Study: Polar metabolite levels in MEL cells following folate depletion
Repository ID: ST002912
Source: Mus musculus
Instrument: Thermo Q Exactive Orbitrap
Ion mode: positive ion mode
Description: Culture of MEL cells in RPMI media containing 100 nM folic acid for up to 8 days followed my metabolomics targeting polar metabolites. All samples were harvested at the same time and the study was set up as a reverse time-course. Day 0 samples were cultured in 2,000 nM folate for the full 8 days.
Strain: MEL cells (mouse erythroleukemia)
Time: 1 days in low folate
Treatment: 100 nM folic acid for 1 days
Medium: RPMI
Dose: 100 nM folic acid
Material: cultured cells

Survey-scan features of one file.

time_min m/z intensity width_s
2.51 798.598 6.2e4 9
2.51 308.185 5.8e4 9
2.54 198.052 4.1e5 12
2.54 150.112 1.0e5 34
2.54 129.102 7.7e4 25
2.54 754.572 7.4e4 10
2.54 256.227 6.0e4 9
2.54 286.201 5.8e4 3
2.56 178.986 2.0e5 149
2.56 138.091 1.2e5 19
2.56 272.294 8.9e4 28
2.56 228.232 8.4e4 6
2.56 649.631 7.0e4 6
2.56 199.049 6.8e4 7
2.59 186.058 3.2e5 31
2.59 199.087 1.2e5 12
2.59 211.180 8.5e4 18
2.59 125.082 8.3e4 29
2.59 373.242 5.2e4 7
2.59 292.175 5.8e4 6
2.61 286.117 2.1e5 41
2.61 131.162 9.8e4 37
2.61 217.154 6.2e4 6
2.61 326.378 5.2e4 4
2.63 169.076 2.7e5 15
2.63 254.159 1.9e5 13
2.63 312.326 1.7e5 39
2.63 346.310 8.2e4 23
2.63 198.112 7.4e4 12
2.63 298.346 6.7e4 4
2.63 79.841 6.2e4 7
2.63 691.509 5.2e4 6
2.66 204.069 2.4e5 31
2.66 110.024 1.4e5 16
2.66 145.097 8.0e4 25
2.66 127.087 7.7e4 13
2.66 751.545 7.1e4 6
2.66 646.613 6.9e4 6
2.66 292.139 6.7e4 7
2.66 284.331 6.7e4 41
2.66 257.222 5.3e4 4
2.68 89.060 3.3e5 16
2.68 133.086 1.7e5 15
2.68 680.479 1.4e5 209
2.68 265.118 1.3e5 29
2.68 173.128 1.1e5 42
2.68 204.087 9.8e4 23
2.68 804.552 9.3e4 18
2.68 815.693 7.0e4 10
2.68 274.132 7.0e4 12
2.68 354.228 6.4e4 4
2.71 173.078 1.7e5 12
2.71 223.092 1.5e5 20
2.71 206.139 8.9e4 20
2.71 159.082 8.7e4 9
2.71 165.113 7.6e4 19
2.71 143.040 6.6e4 10
2.71 143.082 6.2e4 10
2.71 159.157 5.3e4 12
2.73 299.100 3.1e5 16
2.73 368.425 7.6e4 15
2.73 544.457 5.5e4 7
2.76 162.058 2.2e5 26
2.76 171.048 2.2e5 20
2.76 176.139 1.3e5 16
2.76 300.092 1.1e5 16
2.76 112.076 9.0e4 41
2.78 304.299 4.0e5 45
2.78 308.134 2.5e5 17
2.78 74.060 1.7e5 16
2.78 223.117 1.0e5 18
2.78 758.602 8.1e4 16
2.78 313.089 8.1e4 10
2.78 183.169 8.0e4 18
2.78 246.206 6.2e4 7
2.78 308.185 6.0e4 4
2.79 255.086 6.3e4 10
2.81 228.048 2.3e5 20
2.81 297.058 2.2e5 245
2.81 70.065 1.5e5 26
2.81 273.097 1.2e5 12
2.81 116.071 8.3e4 50
2.81 533.386 6.7e4 13
2.81 180.982 6.3e4 13
2.81 257.152 5.2e4 13
2.81 296.098 4.3e5 18
2.83 131.081 4.2e5 15
2.83 193.002 2.4e5 169
2.83 131.090 2.3e5 18
2.83 244.263 1.8e5 34
2.83 253.191 1.5e5 22
2.83 309.087 9.8e4 18
2.83 235.118 8.9e4 25
2.83 253.128 7.5e4 23
2.83 348.326 6.4e4 28
2.83 801.618 5.5e4 7
2.85 206.066 5.9e5 15
2.85 336.165 2.8e5 16
2.85 217.107 1.4e5 45
2.85 620.436 1.1e5 263
2.85 355.097 1.1e5 13
2.85 207.017 1.0e5 41
2.85 157.097 9.2e4 29
2.85 198.112 8.8e4 10
2.85 129.102 7.7e4 10
2.85 217.155 7.6e4 16
2.85 211.169 7.4e4 20
2.85 214.253 7.4e4 23
2.85 284.294 6.4e4 15
2.85 180.102 6.4e4 7
2.85 262.165 5.8e4 6
2.86 305.243 5.8e4 18
2.88 112.095 8.8e4 22
2.88 728.557 7.1e4 10
2.88 187.108 5.7e4 19
2.90 280.175 4.8e5 41
2.90 194.997 1.0e5 107
2.90 726.541 1.0e5 13
2.90 184.133 8.6e4 60
2.90 155.107 7.5e4 7
2.90 790.620 6.9e4 16
2.90 258.170 6.4e4 4
2.90 155.118 6.3e4 31
2.90 256.227 6.0e4 15
2.90 648.461 5.9e4 13
2.93 152.071 1.2e5 28
2.93 125.082 8.7e4 12
2.93 314.180 7.2e4 26
2.93 550.628 6.9e4 6
2.93 269.134 5.5e4 12
2.95 199.049 5.8e4 15
2.98 83.060 2.3e5 20
2.98 203.183 2.2e5 22
2.98 163.133 7.3e4 7
3.00 305.303 1.1e5 44
3.00 114.066 7.6e4 10
3.00 272.138 6.0e4 9
3.00 320.163 5.9e4 23
3.00 156.102 5.8e4 7
3.00 125.107 5.5e4 6
3.02 176.038 3.8e5 34
3.02 191.061 1.9e5 19
3.02 189.049 1.8e5 18
3.02 174.055 1.3e5 13
3.02 155.081 1.2e5 18
3.05 140.082 1.9e5 6
3.05 154.097 1.3e5 19
3.05 310.310 8.2e4 19
3.05 570.457 8.0e4 101
3.05 716.522 7.9e4 12
3.05 142.086 7.7e4 6
3.05 748.576 7.3e4 16
3.05 339.180 7.0e4 35
3.05 160.153 6.2e4 13
3.05 410.186 5.6e4 4
3.07 129.075 3.9e5 10
3.07 167.093 3.9e5 13
3.07 178.123 3.8e5 94
3.07 124.052 2.9e5 12
3.07 275.106 1.5e5 13
3.07 170.117 1.4e5 42
3.07 240.143 1.1e5 60
3.07 247.166 8.4e4 23
3.07 690.542 8.1e4 12
3.07 726.541 5.6e4 9
3.07 450.227 5.4e4 12
3.07 752.515 5.3e4 6
3.10 85.076 2.9e5 6
3.10 252.090 5.6e4 9
3.10 215.139 5.5e4 10
3.12 286.310 1.6e5 45
3.12 90.055 9.1e4 15
3.15 223.117 1.9e5 16
3.15 246.170 1.3e5 28
3.15 233.186 1.3e5 26
3.15 245.099 1.2e5 16
3.15 188.128 8.6e4 32
3.15 120.066 7.8e4 13
3.15 796.619 5.7e4 9
3.17 357.059 9.6e4 18
3.17 270.154 8.8e4 17
3.20 127.087 1.4e5 22
3.20 110.071 7.2e4 16
3.20 357.069 6.5e4 16
3.22 148.097 3.9e5 18
3.22 239.175 2.7e5 22
3.22 319.128 1.6e5 19
3.22 261.217 5.3e4 13
3.24 161.092 5.3e5 21
3.24 144.066 2.3e5 22
3.24 97.076 1.8e5 16
3.24 164.067 1.6e5 22
3.24 203.139 1.2e5 32
3.24 250.093 1.0e5 15
3.27 206.048 8.2e4 18
3.27 184.097 5.6e4 19
3.29 252.109 9.8e4 26
3.29 257.153 6.8e4 15
3.32 161.050 1.0e5 16
3.32 286.103 6.9e4 21
3.32 263.139 5.7e4 32
3.34 182.077 2.5e5 12
3.34 148.043 2.5e5 22
3.34 157.028 2.0e5 13
3.34 139.018 2.0e5 25
3.34 141.051 1.9e5 15
3.34 198.055 1.3e5 12
3.34 179.061 1.0e5 9
3.34 159.061 5.3e4 9
3.37 142.620 1.5e5 31
3.37 180.044 1.3e5 21
3.37 112.087 7.4e4 15
3.37 119.081 6.8e4 7
3.37 169.058 6.7e4 13
3.37 180.982 6.5e4 26
3.37 159.169 5.4e4 21
3.37 101.071 5.2e4 6
3.42 228.232 2.4e5 43
3.42 284.233 1.3e5 31
3.42 281.295 7.0e4 48
3.42 311.269 6.8e4 44
3.42 186.095 5.6e4 13
3.44 147.076 6.6e5 21
3.44 171.185 9.8e4 72
3.44 796.619 6.3e4 16
3.46 204.087 7.1e4 38
3.46 300.091 7.0e4 12
3.46 126.066 6.4e4 22
3.46 166.107 5.4e4 12
3.49 185.092 6.5e5 22
3.49 210.079 9.9e4 25
3.49 212.149 9.1e4 32
3.49 255.137 7.4e4 18
3.49 231.207 5.9e4 7
3.49 78.956 5.6e4 19
3.49 172.152 5.4e4 18
3.51 200.968 5.6e4 12
3.54 283.103 3.2e5 18
3.54 394.134 6.6e4 26
3.54 125.107 6.6e4 89
3.54 389.239 6.2e4 34
3.56 137.046 6.0e5 19
3.56 233.157 3.4e5 21
3.56 328.161 1.3e5 13
3.56 248.237 6.6e4 35
3.56 755.538 6.0e4 7
3.59 100.039 3.2e5 15
3.59 145.097 1.4e5 21
3.59 317.113 7.1e4 20
3.59 243.206 6.3e4 10
3.59 100.076 5.8e4 6
3.59 157.072 5.4e4 7
3.61 355.116 9.0e4 50
3.61 155.118 7.1e4 51
3.62 377.145 4.0e5 19
3.64 708.512 3.3e5 320
3.64 121.040 1.3e5 19
3.64 207.124 1.0e5 156
3.64 173.128 8.0e4 105
3.64 233.149 7.8e4 44
3.64 156.138 6.8e4 34
3.64 124.076 6.7e4 6
3.64 275.233 6.4e4 16
3.64 305.171 5.9e4 60
3.64 187.126 5.5e4 6
3.64 168.123 5.4e4 25
3.64 811.603 5.4e4 18
3.64 250.051 5.4e4 15
3.64 326.196 5.2e4 16
3.64 249.206 5.2e4 9
3.66 113.071 7.5e5 13
3.66 229.154 3.9e5 37
3.66 128.953 3.6e5 149
3.66 139.050 2.3e5 23
3.66 137.082 2.0e5 6
3.66 140.082 2.0e5 9
3.66 358.201 1.4e5 219
3.66 166.097 1.3e5 89
3.66 112.087 1.2e5 10
3.66 165.113 1.2e5 100
3.66 122.071 1.1e5 10
3.66 134.060 9.2e4 15
3.66 73.076 9.1e4 9
3.66 101.071 7.6e4 15
3.66 117.066 7.2e4 12
3.66 745.557 6.4e4 13
3.66 344.181 6.1e4 29
3.66 296.258 6.0e4 7
3.66 719.541 5.6e4 7
3.66 274.165 5.4e4 4
3.66 170.141 5.2e4 6
3.68 171.078 1.0e5 12
3.68 550.629 7.4e4 67
3.68 370.222 5.3e4 4
3.71 271.074 7.1e5 22
3.71 212.164 1.2e5 234
3.71 146.027 9.1e4 22
3.71 308.043 8.4e4 29
3.71 159.168 7.0e4 31
3.71 100.112 6.5e4 73
3.71 190.126 6.3e4 70
3.71 253.979 5.8e4 4
3.71 230.158 5.6e4 7
3.71 287.233 5.2e4 25
3.73 124.039 1.7e5 26
3.73 312.130 1.4e5 15
3.73 167.081 1.3e5 41
3.73 130.059 1.2e5 23
3.73 304.259 1.2e5 44
3.73 245.222 1.1e5 224
3.73 131.162 8.5e4 100
3.73 196.077 8.4e4 9
3.73 257.153 7.6e4 10
3.73 241.093 7.0e4 12
3.73 211.169 6.4e4 16
3.73 214.984 5.6e4 7
3.73 142.086 5.6e4 10
3.76 169.069 1.0e5 13
3.76 850.783 5.4e4 19
3.78 78.956 5.9e4 23
3.81 150.055 3.3e5 15
3.81 144.927 1.8e5 146
3.81 272.078 8.7e4 21
3.81 254.160 8.0e4 4
3.81 449.366 5.8e4 4
3.81 269.160 5.8e4 28
3.85 164.092 6.0e4 10
3.88 238.093 1.8e5 21
3.88 200.128 6.9e4 7
3.88 143.040 6.0e4 53
3.88 180.102 5.6e4 19
3.90 209.102 6.9e4 25
3.90 180.982 5.7e4 37
3.93 85.076 2.7e5 29
3.93 112.076 6.3e4 47
3.95 243.206 7.9e4 35
3.95 268.104 6.0e4 20
3.95 421.335 5.9e4 86
3.96 416.050 8.6e4 119
3.98 157.170 1.8e5 72
3.98 262.201 7.6e4 21
4.00 319.197 2.0e5 41
4.01 274.139 1.3e5 41
4.03 229.097 3.1e5 26
4.03 272.124 1.4e5 19
4.03 211.169 6.5e4 42
4.03 203.183 5.6e4 22
4.03 205.086 5.5e4 23
4.05 306.119 8.3e4 19
4.05 245.113 6.3e4 13
4.05 136.022 5.3e4 26
4.08 119.085 7.9e4 43
4.10 296.135 9.3e4 18
4.12 180.102 7.4e4 35
4.15 157.097 6.3e4 29
4.17 251.077 2.3e5 16
4.17 172.097 1.3e5 37
4.17 158.137 7.5e4 104
4.17 74.060 5.5e4 35
4.20 314.092 1.3e5 21
4.20 249.061 1.0e5 16
4.22 112.050 1.7e5 23
4.25 258.108 3.4e5 21
4.25 152.057 3.4e5 29
4.27 248.160 4.4e5 40
4.27 288.082 4.1e5 22
4.27 265.175 1.3e5 25
4.27 242.222 1.1e5 69
4.27 140.057 8.2e4 16
4.27 294.121 5.9e4 22
4.27 203.183 5.7e4 7
4.30 339.345 3.6e5 184
4.30 180.065 3.3e5 25
4.30 189.123 1.9e5 47
4.30 188.092 8.0e4 54
4.30 156.138 6.5e4 48
4.30 155.118 6.0e4 16
4.32 203.103 4.4e5 40
4.32 180.087 1.8e5 38
4.32 148.982 9.7e4 19
4.32 122.071 8.4e4 10
4.32 349.208 8.0e4 38
4.32 145.097 6.4e4 15
4.34 367.161 2.2e5 22
4.34 175.108 1.4e5 16
4.34 260.160 9.3e4 25
4.34 361.208 9.0e4 44
4.34 219.134 8.8e4 44
4.37 155.081 2.8e5 22
4.37 425.931 7.9e4 7
4.37 128.071 5.7e4 47
4.37 614.483 5.4e4 18
4.37 246.133 5.2e4 10
4.37 148.097 5.2e4 6
4.39 191.048 4.3e5 32
4.39 242.100 4.2e5 42
4.39 143.081 3.1e5 19
4.39 369.149 1.3e5 41
4.39 88.022 1.2e5 35
4.39 251.981 1.0e5 78
